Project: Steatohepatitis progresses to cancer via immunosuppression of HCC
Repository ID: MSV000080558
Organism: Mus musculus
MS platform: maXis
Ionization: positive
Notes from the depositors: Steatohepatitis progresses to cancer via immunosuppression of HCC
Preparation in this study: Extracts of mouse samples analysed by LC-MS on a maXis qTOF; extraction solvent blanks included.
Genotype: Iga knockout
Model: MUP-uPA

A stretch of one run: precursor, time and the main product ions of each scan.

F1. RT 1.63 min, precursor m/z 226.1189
84.040:7 84.077:7 86.094:12 116.069:6 120.079:100 121.081:15 129.100:5 136.072:10 147.111:7 158.090:3 175.118:30 196.103:4 217.118:8 226.118:54

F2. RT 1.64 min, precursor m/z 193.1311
84.077:7 86.093:100 87.096:5 112.083:5 116.071:6 120.078:4 130.088:11 135.043:6 140.080:7 158.091:10 175.117:46 185.102:7 187.081:6 193.130:49

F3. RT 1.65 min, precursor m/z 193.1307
84.078:3 86.094:100 87.097:6 112.082:8 120.080:3 132.082:5 140.080:4 156.077:6 163.121:3 170.052:3 173.128:3 175.118:28 187.100:5 193.133:52

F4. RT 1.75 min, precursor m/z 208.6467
84.078:30 86.094:55 104.051:9 116.068:12 120.077:42 129.100:100 130.084:36 143.116:52 147.111:63 157.097:19 171.112:10 175.118:22 180.135:24 186.124:9

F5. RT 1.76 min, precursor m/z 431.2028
84.077:11 87.052:12 88.036:12 129.100:28 147.109:12 175.117:13 203.101:17 215.139:11 230.074:16 261.152:18 414.177:19 422.689:22 429.245:17 431.206:100

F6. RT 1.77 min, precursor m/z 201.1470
86.094:100 87.098:6 98.973:3 116.068:6 129.100:6 130.083:3 144.103:4 158.094:6 166.090:4 173.127:4 175.119:53 176.121:5 177.117:4 201.146:71

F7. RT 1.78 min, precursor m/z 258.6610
84.043:14 84.078:17 86.093:60 120.078:14 129.065:12 129.100:14 132.098:9 147.110:16 158.090:12 175.117:100 197.128:44 198.112:22 215.140:19 257.161:56

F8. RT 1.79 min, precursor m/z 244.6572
84.041:16 84.077:24 86.093:44 129.100:23 130.084:52 147.111:100 148.113:7 175.118:5 185.164:5 187.142:7 197.127:23 198.130:4 215.139:13 225.123:10

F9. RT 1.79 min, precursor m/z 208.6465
84.079:30 86.093:40 110.069:6 129.101:100 130.084:31 143.116:33 147.112:62 148.116:4 157.096:21 171.113:7 175.117:7 180.134:8 199.126:9 201.100:6

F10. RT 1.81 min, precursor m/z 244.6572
84.042:7 84.078:23 86.093:58 120.079:11 129.100:26 130.084:35 147.111:100 148.115:9 175.119:12 187.143:9 197.128:26 215.138:7 225.124:9 229.153:7

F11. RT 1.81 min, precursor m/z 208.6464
84.078:38 85.082:5 86.093:47 87.098:6 110.069:8 129.100:100 130.085:32 143.115:40 147.112:60 148.115:6 157.094:11 171.111:5 180.138:22 186.128:8

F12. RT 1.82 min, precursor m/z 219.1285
84.078:10 86.093:63 110.069:25 120.078:16 143.117:22 156.075:100 157.134:65 158.134:8 166.060:7 166.073:7 175.107:8 185.129:26 214.130:8 219.131:38
